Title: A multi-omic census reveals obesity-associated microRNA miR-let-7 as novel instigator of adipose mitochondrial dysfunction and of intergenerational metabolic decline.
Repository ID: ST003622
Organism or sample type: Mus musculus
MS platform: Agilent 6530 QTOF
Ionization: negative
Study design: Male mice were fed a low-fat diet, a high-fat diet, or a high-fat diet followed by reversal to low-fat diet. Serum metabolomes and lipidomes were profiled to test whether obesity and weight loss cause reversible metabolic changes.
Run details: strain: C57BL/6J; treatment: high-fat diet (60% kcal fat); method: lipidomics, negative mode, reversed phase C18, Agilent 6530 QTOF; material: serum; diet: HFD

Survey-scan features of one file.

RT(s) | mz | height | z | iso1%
243 | 763.556 | 2.3e3 | - | -
243 | 655.421 | 2.2e3 | 1 | 51
243 | 217.122 | 1.8e3 | - | -
243 | 195.082 | 1.3e3 | - | -
244 | 291.007 | 2.0e3 | - | -
244 | 363.249 | 1.7e3 | - | -
244 | 378.096 | 1.2e3 | - | -
245 | 376.101 | 2.6e3 | - | -
245 | 761.554 | 2.3e3 | - | -
245 | 138.019 | 1.6e3 | - | -
245 | 154.999 | 1.9e3 | - | -
245 | 997.524 | 1.8e3 | 1 | 66
245 | 130.943 | 1.8e3 | - | -
245 | 171.097 | 1.2e3 | - | -
246 | 1079.525 | 1.3e3 | - | -
247 | 421.155 | 3.4e3 | - | -
247 | 788.522 | 2.8e3 | 1 | 60
247 | 1006.556 | 1.9e3 | 1 | 58
247 | 197.047 | 1.8e3 | - | -
247 | 160.974 | 1.2e3 | - | -
247 | 335.294 | 2.6e3 | - | -
247 | 422.138 | 2.3e3 | - | -
247 | 300.009 | 1.5e3 | - | -
247 | 801.503 | 1.1e3 | - | -
248 | 159.975 | 3.6e3 | - | -
248 | 423.325 | 3.1e3 | 1 | 39
248 | 397.330 | 2.2e3 | - | -
248 | 337.226 | 2.1e3 | - | -
248 | 1185.532 | 1.5e3 | 1 | 63
248 | 722.493 | 1.3e3 | - | -
248 | 448.179 | 1.2e3 | - | -
248 | 403.119 | 1.4e3 | - | -
248 | 221.007 | 1.2e3 | - | -
249 | 918.611 | 3.3e3 | 1 | 58
249 | 1079.682 | 3.2e3 | 1 | 73
249 | 1037.494 | 1.9e3 | 1 | 63
249 | 1119.494 | 1.8e3 | 1 | 55
249 | 963.519 | 1.8e3 | - | -
249 | 311.168 | 1.5e3 | - | -
249 | 431.173 | 1.1e3 | - | -
249 | 1225.741 | 3.3e3 | 1 | 72
249 | 1103.527 | 2.5e3 | 1 | 61
249 | 772.519 | 2.3e3 | - | -
249 | 423.143 | 1.9e3 | - | -
249 | 155.003 | 1.7e3 | - | -
250 | 101.000 | 1.8e3 | - | -
250 | 895.580 | 1.4e3 | - | -
250 | 340.124 | 1.8e3 | - | -
250 | 1015.507 | 1.5e3 | 1 | 63
251 | 499.170 | 3.2e3 | - | -
251 | 718.544 | 1.9e3 | - | -
251 | 197.051 | 1.8e3 | - | -
251 | 819.519 | 2.9e3 | 1 | 57
251 | 401.134 | 1.7e3 | - | -
251 | 283.033 | 1.6e3 | - | -
252 | 1005.579 | 1.8e3 | - | -
252 | 762.563 | 1.5e3 | - | -
252 | 685.520 | 1.4e3 | - | -
252 | 796.519 | 1.3e3 | - | -
253 | 716.520 | 1.8e3 | 1 | 44
253 | 253.031 | 1.3e3 | - | -
253 | 203.032 | 1.2e3 | - | -
253 | 462.366 | 1.6e3 | - | -
253 | 917.551 | 1.4e3 | - | -
253 | 735.524 | 1.1e3 | - | -
254 | 422.135 | 2.5e3 | - | -
254 | 225.007 | 1.8e3 | - | -
254 | 950.612 | 1.7e3 | 1 | 57
254 | 1023.541 | 1.3e3 | 1 | 59
254 | 461.362 | 2.6e3 | - | -
254 | 285.180 | 1.2e3 | - | -
254 | 709.013 | 1.2e3 | - | -
255 | 197.962 | 2.1e3 | - | -
255 | 337.228 | 2.0e3 | - | -
255 | 889.624 | 3.5e3 | 1 | 44
255 | 217.122 | 1.8e3 | - | -
255 | 352.212 | 1.4e3 | - | -
256 | 475.209 | 1.7e3 | - | -
256 | 155.003 | 1.6e3 | - | -
256 | 219.005 | 1.3e3 | - | -
257 | 907.533 | 3.0e3 | 1 | 51
257 | 225.004 | 2.0e3 | - | -
257 | 1048.553 | 1.4e3 | - | -
257 | 325.183 | 1.2e3 | - | -
257 | 821.536 | 1.2e3 | - | -
257 | 297.082 | 1.1e3 | - | -
258 | 389.289 | 2.0e3 | - | -
258 | 375.177 | 1.4e3 | - | -
258 | 1129.543 | 1.3e3 | 1 | 79
258 | 1063.507 | 1.2e3 | - | -
258 | 712.534 | 1.9e3 | - | -
258 | 780.591 | 1.5e3 | - | -
259 | 829.563 | 2.7e3 | 1 | 71
259 | 466.309 | 2.7e3 | - | -
259 | 911.568 | 1.8e3 | - | -
259 | 495.365 | 1.8e3 | - | -
259 | 467.306 | 1.4e3 | - | -
259 | 269.088 | 1.4e3 | - | -
259 | 234.975 | 1.3e3 | - | -
259 | 146.975 | 1.1e3 | - | -
260 | 779.589 | 2.7e3 | - | -
260 | 875.511 | 1.3e3 | - | -
260 | 762.541 | 1.4e3 | - | -
261 | 847.536 | 3.1e3 | - | -
261 | 851.509 | 1.8e3 | 1 | 50
261 | 61.988 | 3.4e3 | - | -
261 | 589.451 | 1.6e3 | 1 | 59
261 | 628.496 | 1.6e3 | 1 | 58
261 | 730.544 | 1.3e3 | - | -
262 | 283.033 | 1.4e3 | - | -
262 | 198.026 | 1.2e3 | - | -
262 | 878.618 | 2.6e3 | 1 | 70
263 | 174.001 | 2.8e3 | - | -
263 | 616.495 | 2.2e3 | 1 | 41
264 | 917.537 | 1.8e3 | 1 | 66
264 | 482.150 | 1.3e3 | - | -
264 | 203.028 | 1.2e3 | - | -
264 | 294.179 | 1.1e3 | - | -
265 | 876.594 | 1.2e3 | - | -
265 | 953.538 | 1.4e3 | 1 | 66
265 | 843.544 | 1.1e3 | - | -
266 | 101.933 | 1.5e3 | - | -
266 | 887.572 | 1.4e3 | - | -
266 | 195.083 | 1.3e3 | - | -
266 | 797.538 | 1.2e3 | - | -
266 | 804.522 | 1.2e3 | - | -
266 | 381.228 | 1.1e3 | - | -
266 | 736.515 | 1.9e3 | 1 | 60
266 | 803.507 | 1.8e3 | - | -
266 | 785.578 | 1.8e3 | - | -
266 | 763.530 | 1.1e3 | - | -
267 | 337.232 | 1.5e3 | - | -
267 | 219.006 | 1.3e3 | - | -
267 | 821.530 | 1.2e3 | - | -
267 | 792.552 | 1.1e3 | - | -
268 | 203.031 | 1.2e3 | - | -
268 | 627.016 | 2.8e3 | 1 | 25
268 | 393.297 | 2.2e3 | - | -
268 | 101.002 | 2.0e3 | - | -
268 | 283.035 | 1.4e3 | - | -
268 | 896.566 | 1.2e3 | - | -
269 | 874.582 | 2.7e3 | 1 | 57
269 | 709.019 | 2.0e3 | - | -
269 | 892.549 | 2.0e3 | 1 | 57
269 | 733.851 | 1.1e3 | - | -
270 | 388.029 | 1.4e3 | - | -
270 | 209.002 | 1.2e3 | - | -
271 | 373.009 | 2.0e3 | - | -
271 | 276.991 | 2.1e3 | - | -
271 | 832.565 | 1.1e3 | - | -
271 | 337.228 | 1.8e3 | - | -
271 | 712.920 | 1.7e3 | 2 | 76
271 | 756.560 | 1.5e3 | - | -
271 | 134.045 | 1.1e3 | - | -
272 | 913.581 | 3.1e3 | 1 | 57
272 | 291.007 | 2.4e3 | - | -
272 | 239.095 | 3.2e3 | - | -
272 | 1065.703 | 2.1e3 | 1 | 71
272 | 197.048 | 2.1e3 | - | -
272 | 870.551 | 2.1e3 | - | -
272 | 696.539 | 1.8e3 | - | -
272 | 283.030 | 1.6e3 | - | -
272 | 897.555 | 1.5e3 | - | -
272 | 285.179 | 1.5e3 | - | -
272 | 374.994 | 1.5e3 | - | -
272 | 203.032 | 1.2e3 | - | -
273 | 217.122 | 1.9e3 | - | -
273 | 869.552 | 1.4e3 | - | -
273 | 759.543 | 1.1e3 | - | -
273 | 253.031 | 1.6e3 | - | -
273 | 423.138 | 1.3e3 | - | -
273 | 321.001 | 1.2e3 | - | -
274 | 422.133 | 2.2e3 | - | -
274 | 411.347 | 1.5e3 | - | -
274 | 363.248 | 1.4e3 | - | -
274 | 419.314 | 1.7e3 | - | -
274 | 171.133 | 1.2e3 | - | -
275 | 1007.590 | 3.1e3 | 1 | 64
275 | 1089.596 | 2.1e3 | 1 | 55
275 | 181.069 | 2.0e3 | - | -
275 | 1083.574 | 1.8e3 | 1 | 66
275 | 792.857 | 1.6e3 | - | -
275 | 203.027 | 1.3e3 | - | -
275 | 819.537 | 1.2e3 | - | -
275 | 919.569 | 3.2e3 | - | -
275 | 1452.857 | 2.5e3 | 1 | 87
275 | 1001.574 | 2.2e3 | 1 | 74
275 | 225.006 | 2.0e3 | - | -
275 | 283.034 | 1.7e3 | - | -
275 | 795.523 | 1.7e3 | 1 | 54
275 | 475.209 | 1.5e3 | - | -
275 | 821.570 | 1.5e3 | - | -
276 | 737.534 | 3.0e3 | 1 | 69
276 | 225.002 | 2.2e3 | - | -
276 | 179.055 | 1.9e3 | - | -
276 | 375.179 | 1.9e3 | - | -
276 | 340.123 | 1.7e3 | - | -
276 | 1464.147 | 1.4e3 | 1 | 98
276 | 449.149 | 1.2e3 | - | -
276 | 793.539 | 1.2e3 | - | -
276 | 1330.064 | 2.2e3 | 1 | 104
276 | 1025.554 | 2.0e3 | 1 | 57
276 | 227.202 | 1.5e3 | - | -
276 | 745.554 | 1.4e3 | - | -
276 | 1412.067 | 1.4e3 | 1 | 85
276 | 297.085 | 1.2e3 | - | -
276 | 642.483 | 1.2e3 | - | -
277 | 860.595 | 2.9e3 | - | -
277 | 461.361 | 2.7e3 | 1 | 31
277 | 684.540 | 2.2e3 | 1 | 53
277 | 721.509 | 1.2e3 | 1 | 64
277 | 791.515 | 3.4e3 | - | -
278 | 1256.005 | 2.5e3 | 1 | 84
278 | 798.539 | 2.0e3 | 1 | 75
278 | 481.387 | 1.3e3 | - | -
278 | 720.519 | 1.1e3 | - | -
278 | 555.438 | 1.3e3 | - | -
278 | 998.565 | 1.1e3 | - | -
279 | 1588.113 | 1.8e3 | 1 | 98
280 | 754.540 | 1.9e3 | - | -
280 | 1043.538 | 3.7e3 | 1 | 65
280 | 779.561 | 3.0e3 | 1 | 49
280 | 983.521 | 1.9e3 | 1 | 63
281 | 1603.122 | 1.9e3 | 1 | 73
281 | 221.001 | 1.2e3 | - | -
281 | 945.531 | 1.3e3 | - | -
282 | 1065.522 | 3.6e3 | 1 | 60
282 | 1021.526 | 1.3e3 | 1 | 67
282 | 876.553 | 1.3e3 | 1 | 58
283 | 806.594 | 2.9e3 | 1 | 52
283 | 753.540 | 2.6e3 | - | -
283 | 311.295 | 2.2e3 | - | -
283 | 797.536 | 1.8e3 | - | -
283 | 411.353 | 1.3e3 | - | -
283 | 1131.557 | 3.7e3 | 1 | 53
283 | 1147.525 | 2.5e3 | 1 | 54
283 | 654.514 | 2.4e3 | - | -
283 | 997.560 | 1.6e3 | - | -
284 | 1213.561 | 1.5e3 | 1 | 75
284 | 711.514 | 2.4e3 | - | -
284 | 297.081 | 1.3e3 | - | -
284 | 367.355 | 1.3e3 | - | -
284 | 844.574 | 1.3e3 | - | -
285 | 241.215 | 2.3e3 | - | -
285 | 454.117 | 2.0e3 | - | -
285 | 874.547 | 1.7e3 | 1 | 78
285 | 810.534 | 1.7e3 | 1 | 59
285 | 760.559 | 1.5e3 | - | -
285 | 719.551 | 1.3e3 | - | -
285 | 846.559 | 1.3e3 | - | -
285 | 834.558 | 1.2e3 | - | -
286 | 718.556 | 3.2e3 | - | -
286 | 499.171 | 2.3e3 | - | -
286 | 269.245 | 1.8e3 | - | -
286 | 978.569 | 1.8e3 | 1 | 69
286 | 858.583 | 1.6e3 | - | -
286 | 902.576 | 1.3e3 | - | -
286 | 951.582 | 1.2e3 | - | -
286 | 776.583 | 2.8e3 | - | -
286 | 225.001 | 2.2e3 | - | -
286 | 741.528 | 1.5e3 | - | -
286 | 520.909 | 1.3e3 | - | -
286 | 579.400 | 1.2e3 | - | -
286 | 467.307 | 1.1e3 | - | -
287 | 897.565 | 3.0e3 | - | -
287 | 559.469 | 2.7e3 | - | -
287 | 732.560 | 2.3e3 | - | -
287 | 431.167 | 1.6e3 | - | -
287 | 983.009 | 1.3e3 | - | -
287 | 121.033 | 1.3e3 | - | -
287 | 466.310 | 1.9e3 | - | -
287 | 363.138 | 1.4e3 | - | -
288 | 746.574 | 2.6e3 | - | -
288 | 234.975 | 2.6e3 | - | -
288 | 837.551 | 2.3e3 | - | -
288 | 339.199 | 2.1e3 | - | -
288 | 740.534 | 1.4e3 | - | -
288 | 137.033 | 1.4e3 | - | -
288 | 490.279 | 1.2e3 | - | -
288 | 625.484 | 1.2e3 | - | -
288 | 749.529 | 2.6e3 | - | -
288 | 146.980 | 1.5e3 | - | -
288 | 202.030 | 1.5e3 | - | -
288 | 269.129 | 1.5e3 | - | -
288 | 769.543 | 1.5e3 | - | -
288 | 425.255 | 1.5e3 | - | -
288 | 733.560 | 1.3e3 | - | -
288 | 800.547 | 1.3e3 | - | -
288 | 469.280 | 1.3e3 | - | -
288 | 129.054 | 1.2e3 | - | -
288 | 993.583 | 1.2e3 | 1 | 69
288 | 123.013 | 1.2e3 | - | -
289 | 430.156 | 3.2e3 | - | -
289 | 503.372 | 3.1e3 | 1 | 43
289 | 387.216 | 2.9e3 | - | -
289 | 135.029 | 2.9e3 | - | -
289 | 209.005 | 2.7e3 | - | -
289 | 161.046 | 2.4e3 | - | -
289 | 365.032 | 2.4e3 | - | -
289 | 382.133 | 2.3e3 | - | -
289 | 557.455 | 2.3e3 | 1 | 58
289 | 381.230 | 2.3e3 | - | -
289 | 292.201 | 2.3e3 | - | -
289 | 539.371 | 2.1e3 | - | -
289 | 197.961 | 2.0e3 | - | -
289 | 817.559 | 2.0e3 | 1 | 55
289 | 533.376 | 1.9e3 | - | -
289 | 435.175 | 1.7e3 | - | -
289 | 869.589 | 1.7e3 | - | -
289 | 403.125 | 1.6e3 | - | -
289 | 220.081 | 1.5e3 | - | -
289 | 173.041 | 1.5e3 | - | -
289 | 329.018 | 1.5e3 | - | -
289 | 296.097 | 1.4e3 | - | -
289 | 249.151 | 1.4e3 | - | -
289 | 419.228 | 1.3e3 | - | -
289 | 338.226 | 1.3e3 | - | -
289 | 261.061 | 1.3e3 | - | -
289 | 180.972 | 1.3e3 | - | -
289 | 560.471 | 1.3e3 | - | -
289 | 253.139 | 1.3e3 | - | -
289 | 793.534 | 1.2e3 | - | -
289 | 110.975 | 1.2e3 | - | -
289 | 859.573 | 1.2e3 | - | -
289 | 398.230 | 1.1e3 | - | -
289 | 707.503 | 1.1e3 | - | -
289 | 801.551 | 1.1e3 | - | -
289 | 501.374 | 3.7e3 | - | -
289 | 856.553 | 3.6e3 | - | -
289 | 297.084 | 3.5e3 | - | -
289 | 224.031 | 3.4e3 | - | -
289 | 456.994 | 3.1e3 | - | -
289 | 335.033 | 3.0e3 | - | -
289 | 441.250 | 2.9e3 | - | -
289 | 373.201 | 2.8e3 | - | -
289 | 347.149 | 2.5e3 | - | -
289 | 186.038 | 2.5e3 | - | -
289 | 378.099 | 2.4e3 | - | -
289 | 483.139 | 2.4e3 | - | -
289 | 363.323 | 2.3e3 | - | -
289 | 198.027 | 2.3e3 | - | -
289 | 118.969 | 2.3e3 | - | -
289 | 210.038 | 2.2e3 | - | -
289 | 113.988 | 2.2e3 | - | -
289 | 212.092 | 2.1e3 | - | -
289 | 169.014 | 1.9e3 | - | -
289 | 841.562 | 1.9e3 | - | -
289 | 376.175 | 1.8e3 | - | -
289 | 875.562 | 1.8e3 | - | -
289 | 529.299 | 1.8e3 | - | -
289 | 377.098 | 1.8e3 | - | -
289 | 280.103 | 1.7e3 | - | -
289 | 447.033 | 1.7e3 | - | -
289 | 449.001 | 1.6e3 | - | -
289 | 417.034 | 1.6e3 | - | -
289 | 447.204 | 1.5e3 | - | -
289 | 766.545 | 1.4e3 | - | -
289 | 349.235 | 1.2e3 | - | -
289 | 361.233 | 1.2e3 | - | -
289 | 778.533 | 1.1e3 | - | -
289 | 937.550 | 1.1e3 | - | -
290 | 253.033 | 3.8e3 | - | -
290 | 155.001 | 3.7e3 | - | -
290 | 325.182 | 3.6e3 | - | -
290 | 421.156 | 3.5e3 | - | -
290 | 373.009 | 3.2e3 | - | -
290 | 359.186 | 3.1e3 | 1 | 26
290 | 363.249 | 3.0e3 | - | -
290 | 551.031 | 2.9e3 | - | -
290 | 150.998 | 2.8e3 | - | -
290 | 365.264 | 2.5e3 | - | -
290 | 762.551 | 2.5e3 | - | -
290 | 139.006 | 2.5e3 | - | -
290 | 627.017 | 2.4e3 | - | -
290 | 209.002 | 2.4e3 | - | -
290 | 335.218 | 2.4e3 | - | -
290 | 884.559 | 2.0e3 | - | -
290 | 1440.858 | 2.0e3 | 1 | 72
290 | 446.372 | 1.8e3 | - | -
290 | 621.000 | 1.8e3 | - | -
290 | 361.129 | 1.8e3 | - | -
290 | 321.210 | 1.6e3 | - | -
290 | 789.584 | 1.5e3 | - | -
290 | 130.943 | 1.5e3 | - | -
290 | 493.372 | 1.4e3 | - | -
290 | 115.032 | 1.4e3 | - | -
290 | 186.111 | 1.4e3 | - | -
290 | 481.167 | 1.4e3 | - | -
290 | 913.716 | 1.3e3 | - | -
290 | 823.548 | 1.3e3 | - | -
290 | 211.069 | 1.3e3 | - | -
290 | 845.582 | 1.3e3 | - | -
290 | 409.306 | 1.2e3 | - | -
290 | 391.181 | 1.2e3 | - | -
290 | 573.394 | 1.2e3 | - | -
290 | 407.310 | 1.2e3 | - | -
290 | 445.363 | 3.6e3 | - | -
290 | 744.557 | 3.2e3 | 1 | 58
290 | 276.992 | 3.1e3 | - | -
290 | 538.997 | 2.8e3 | - | -
